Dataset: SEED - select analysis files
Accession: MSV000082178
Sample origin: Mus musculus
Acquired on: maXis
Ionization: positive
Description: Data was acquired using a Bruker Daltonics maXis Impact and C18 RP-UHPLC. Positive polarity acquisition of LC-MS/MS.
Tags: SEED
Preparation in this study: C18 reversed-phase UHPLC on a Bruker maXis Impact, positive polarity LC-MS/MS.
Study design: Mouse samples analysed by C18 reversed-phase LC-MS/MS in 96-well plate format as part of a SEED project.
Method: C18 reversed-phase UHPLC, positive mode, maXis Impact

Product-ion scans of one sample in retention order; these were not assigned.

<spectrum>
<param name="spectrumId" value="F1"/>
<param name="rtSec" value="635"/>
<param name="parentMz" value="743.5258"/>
<mz>117.092 389.248 409.268 409.767 438.294 438.790 447.292 467.308 496.327 505.333 525.358 554.377 563.377 583.391 621.415 679.466 737.513 738.501</mz>
<y>666 700 562 456 582 437 548 999 671 644 700 542 708 624 599 486 459 503</y>
</spectrum>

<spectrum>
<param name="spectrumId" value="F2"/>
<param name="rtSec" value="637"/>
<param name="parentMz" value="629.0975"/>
<mz>107.967 158.967 226.952 355.070 389.261 447.302 505.330 629.097</mz>
<y>34 80 86 32 47 29 35 999</y>
</spectrum>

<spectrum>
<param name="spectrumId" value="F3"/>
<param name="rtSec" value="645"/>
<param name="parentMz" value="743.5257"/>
<mz>90.978 158.968 175.134 226.953 351.231 380.246 380.749 409.266 438.292 438.785 447.294 467.304 496.333 505.336 525.352 554.879 583.392 679.457</mz>
<y>391 388 999 694 409 679 453 529 899 450 666 690 666 608 405 419 611 803</y>
</spectrum>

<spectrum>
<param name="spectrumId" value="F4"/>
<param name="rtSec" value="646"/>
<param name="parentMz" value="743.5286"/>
<mz>117.092 186.126 265.964 342.218 380.750 389.251 409.270 438.281 447.296 467.308 496.334 496.833 505.341 525.348 525.854 554.370 621.412 741.501</mz>
<y>455 434 441 360 410 434 385 759 530 999 572 392 494 353 392 487 420 565</y>
</spectrum>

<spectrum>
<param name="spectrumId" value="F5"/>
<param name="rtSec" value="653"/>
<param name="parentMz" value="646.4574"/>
<mz>90.977 158.966 226.952 380.746 389.249 438.289 447.294 448.310 467.305 467.810 505.336 563.375 621.405</mz>
<y>379 999 989 272 386 548 675 338 307 320 551 637 372</y>
</spectrum>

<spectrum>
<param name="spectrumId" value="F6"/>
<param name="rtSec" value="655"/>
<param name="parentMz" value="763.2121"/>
<mz>87.046 158.964 216.925 226.952 234.180 352.901 409.266 438.283 467.314 496.330 497.330 505.335 525.348 554.369 583.396 621.428 679.460 737.497</mz>
<y>344 339 413 999 147 209 184 332 339 204 186 260 177 289 360 184 162 272</y>
</spectrum>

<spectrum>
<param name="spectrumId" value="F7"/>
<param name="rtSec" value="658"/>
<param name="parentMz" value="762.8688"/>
<mz>117.092 158.965 186.126 216.922 226.952 233.176 389.254 409.266 438.287 467.310 496.332 525.349 525.857 554.371 554.878 555.383 679.458 737.497</mz>
<y>323 344 241 421 999 230 206 222 317 283 353 198 242 279 207 215 236 356</y>
</spectrum>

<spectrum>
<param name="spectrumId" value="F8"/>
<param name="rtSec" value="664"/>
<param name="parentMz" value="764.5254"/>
<mz>101.073 158.964 186.124 226.950 389.253 409.266 438.285 447.295 467.304 467.813 496.329 505.330 525.355 563.371 583.396 621.414 737.501 764.526</mz>
<y>54 78 45 106 36 65 78 71 46 42 60 53 58 41 39 35 34 999</y>
</spectrum>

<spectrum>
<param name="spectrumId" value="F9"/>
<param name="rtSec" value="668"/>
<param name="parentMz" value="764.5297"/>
<mz>101.071 226.952 380.252 389.252 409.269 438.289 447.292 467.311 467.809 496.328 496.835 525.861 554.362 563.376 583.392 679.451 737.500 764.526</mz>
<y>34 81 31 32 69 52 64 72 43 58 40 40 38 40 36 42 34 999</y>
</spectrum>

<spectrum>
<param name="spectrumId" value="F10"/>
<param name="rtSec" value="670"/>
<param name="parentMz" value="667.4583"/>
<mz>90.978 117.092 158.966 162.998 226.953 233.173 244.163 352.830 380.246 389.245 409.280 438.291 467.313 467.810 505.331 525.354 563.370 667.457</mz>
<y>72 38 198 25 302 23 21 19 32 25 32 33 20 21 37 27 28 999</y>
</spectrum>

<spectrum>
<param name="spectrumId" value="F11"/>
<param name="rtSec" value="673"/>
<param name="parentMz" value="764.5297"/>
<mz>117.092 158.966 175.133 226.953 342.225 389.251 409.271 438.291 438.784 447.286 467.311 467.810 496.329 525.355 554.369 670.460 679.462 764.527</mz>
<y>39 81 47 143 33 36 46 66 59 43 55 39 38 44 37 30 46 999</y>
</spectrum>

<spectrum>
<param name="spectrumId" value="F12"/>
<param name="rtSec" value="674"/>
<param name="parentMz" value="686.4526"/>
<mz>81.031 87.046 90.977 158.966 226.951 667.787 668.136 671.128 686.455</mz>
<y>71 53 56 141 193 82 52 55 999</y>
</spectrum>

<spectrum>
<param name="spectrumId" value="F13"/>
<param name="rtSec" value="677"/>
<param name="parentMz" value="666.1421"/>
<mz>87.046 90.978 158.964 162.998 226.951 233.179 265.962 313.201 362.929 389.248 409.268 447.291 467.309 468.309 496.335 563.374 621.416 663.433</mz>
<y>120 203 538 76 999 67 59 67 88 71 70 120 111 67 81 60 62 131</y>
</spectrum>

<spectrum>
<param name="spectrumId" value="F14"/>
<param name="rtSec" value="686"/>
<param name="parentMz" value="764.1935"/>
<mz>90.977 117.092 157.103 158.966 216.922 226.954 380.243 409.269 438.295 496.328 496.834 505.332 525.349 583.399 621.422 679.465 737.504 764.195</mz>
<y>54 49 51 67 34 140 44 83 56 85 34 30 33 32 32 36 43 999</y>
</spectrum>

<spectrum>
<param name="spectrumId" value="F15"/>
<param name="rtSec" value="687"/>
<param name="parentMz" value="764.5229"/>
<mz>90.977 158.965 175.133 186.127 226.953 247.835 313.202 362.930 389.253 409.271 438.293 447.291 467.311 467.808 496.328 505.340 554.375 764.526</mz>
<y>47 68 58 30 141 31 34 34 67 43 45 49 91 49 55 50 30 999</y>
</spectrum>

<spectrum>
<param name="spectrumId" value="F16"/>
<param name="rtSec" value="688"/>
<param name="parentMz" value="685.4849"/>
<mz>90.979 117.092 158.964 175.132 216.923 226.953 243.943 409.277 438.288 467.310 621.420</mz>
<y>845 390 999 390 406 959 512 321 914 366 394</y>
</spectrum>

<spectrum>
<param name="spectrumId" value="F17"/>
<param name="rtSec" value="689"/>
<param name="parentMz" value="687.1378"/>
<mz>90.978 117.091 158.965 175.135 226.954 313.201 380.754 389.252 438.294 447.295 496.332 525.347 679.459 685.435 687.139</mz>
<y>53 44 72 33 55 34 26 58 49 30 45 27 32 26 999</y>
</spectrum>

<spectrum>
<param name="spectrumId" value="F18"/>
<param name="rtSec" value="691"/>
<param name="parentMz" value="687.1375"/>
<mz>81.033 87.044 90.979 117.094 158.965 186.125 226.953 380.753 409.270 438.288 467.311 496.339 496.830 505.327 621.422 679.454 685.438 687.137</mz>
<y>29 37 25 39 31 27 115 34 30 39 35 26 24 29 37 49 29 999</y>
</spectrum>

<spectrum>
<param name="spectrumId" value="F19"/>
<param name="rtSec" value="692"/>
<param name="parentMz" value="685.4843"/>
<mz>90.977 158.964 226.952 243.941 380.240 389.253 409.264 438.282 447.290 467.302 496.830 621.413 679.458 683.399</mz>
<y>363 584 999 575 259 273 314 285 624 325 430 314 357 224</y>
</spectrum>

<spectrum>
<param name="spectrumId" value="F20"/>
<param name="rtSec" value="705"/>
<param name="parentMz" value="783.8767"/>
<mz>158.964 175.134 226.952 380.249 409.267 438.286 447.291 448.294 467.310 467.812 496.333 525.339 554.367 554.871 583.903 679.470 737.485 783.873</mz>
<y>52 48 107 32 46 65 47 30 53 46 49 28 27 36 26 29 33 999</y>
</spectrum>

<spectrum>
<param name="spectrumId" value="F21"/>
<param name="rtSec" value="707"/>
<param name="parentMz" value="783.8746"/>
<mz>90.978 158.965 215.149 226.951 380.247 389.251 409.267 438.295 467.308 496.331 525.354 554.371 583.401 583.897 612.418 621.410 737.505 783.874</mz>
<y>68 96 43 109 48 59 58 40 51 59 62 45 48 39 39 37 43 999</y>
</spectrum>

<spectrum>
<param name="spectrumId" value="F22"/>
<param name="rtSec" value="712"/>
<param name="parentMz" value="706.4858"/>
<mz>90.977 117.091 157.105 158.965 162.999 226.952 227.953 230.983 294.941 362.925 371.240 438.286 467.809 505.338 564.376 704.463 704.981 706.485</mz>
<y>76 26 37 113 34 328 31 27 33 42 30 58 26 28 31 65 42 999</y>
</spectrum>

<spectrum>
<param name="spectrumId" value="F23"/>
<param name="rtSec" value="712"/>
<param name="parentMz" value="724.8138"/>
<mz>87.045 163.004 200.124 203.128 216.923 226.953 352.898 706.143 706.480 706.807 724.812</mz>
<y>151 54 61 97 77 155 55 113 133 62 999</y>
</spectrum>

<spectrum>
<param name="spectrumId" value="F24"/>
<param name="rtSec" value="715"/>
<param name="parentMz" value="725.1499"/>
<mz>81.034 87.045 90.977 158.966 200.122 226.955 417.237 649.408 706.151 706.479 706.828 707.161 709.466 709.814 721.485 725.150</mz>
<y>45 130 60 94 94 217 52 47 126 193 57 46 61 48 43 999</y>
</spectrum>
